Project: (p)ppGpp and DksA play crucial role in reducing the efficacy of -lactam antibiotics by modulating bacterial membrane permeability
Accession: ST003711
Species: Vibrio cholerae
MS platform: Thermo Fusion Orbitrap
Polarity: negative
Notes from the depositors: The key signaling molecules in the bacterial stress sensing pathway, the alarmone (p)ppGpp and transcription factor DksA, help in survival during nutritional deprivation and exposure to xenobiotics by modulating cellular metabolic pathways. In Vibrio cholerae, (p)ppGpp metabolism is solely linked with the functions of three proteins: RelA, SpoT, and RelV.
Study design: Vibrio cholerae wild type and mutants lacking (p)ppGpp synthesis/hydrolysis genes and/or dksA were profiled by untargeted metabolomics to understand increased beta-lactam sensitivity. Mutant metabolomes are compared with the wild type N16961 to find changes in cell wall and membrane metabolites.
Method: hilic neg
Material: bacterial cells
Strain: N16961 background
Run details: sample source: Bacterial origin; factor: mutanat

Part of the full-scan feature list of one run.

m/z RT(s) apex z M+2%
403.0761 370 3.5e4 - -
343.0203 370 3.5e4 - -
495.0425 370 3.4e4 - -
271.0340 370 3.2e4 - -
257.0070 370 2.7e4 - -
665.1452 370 2.7e4 - -
347.0531 370 2.6e4 - -
289.1043 370 2.5e4 - -
246.0175 370 2.4e4 - -
338.9890 370 2.4e4 - -
305.0281 370 2.3e4 - -
303.0125 370 2.2e4 - -
363.6109 370 1.9e4 - -
399.0100 370 1.8e4 - -
502.6318 370 1.7e4 - -
588.0751 370 1.3e4 - -
398.0535 370 1.3e4 - -
619.8279 370 1.2e4 - -
169.8770 370 1.1e4 - -
535.5863 372 5.0e4 2 -
603.6611 372 5.0e4 2 -
518.0697 372 3.5e4 - -
304.1152 372 3.2e4 - -
419.9886 372 2.4e4 - -
360.9847 372 2.4e4 - -
401.0258 372 2.1e4 - -
329.0306 372 2.0e4 - -
589.1580 372 1.9e4 - -
215.0674 372 1.8e4 - -
178.0721 372 1.7e4 - -
363.0347 372 1.4e4 - -
556.0256 372 1.2e4 - -
633.6198 372 1.2e4 - -
313.0447 372 9.1e3 - -
428.0590 372 8.4e3 - -
421.9858 372 8.3e3 - -
445.0365 372 6.6e3 - -
542.0101 372 6.4e3 - -
165.0192 374 5.4e4 - -
482.1023 374 3.7e4 - -
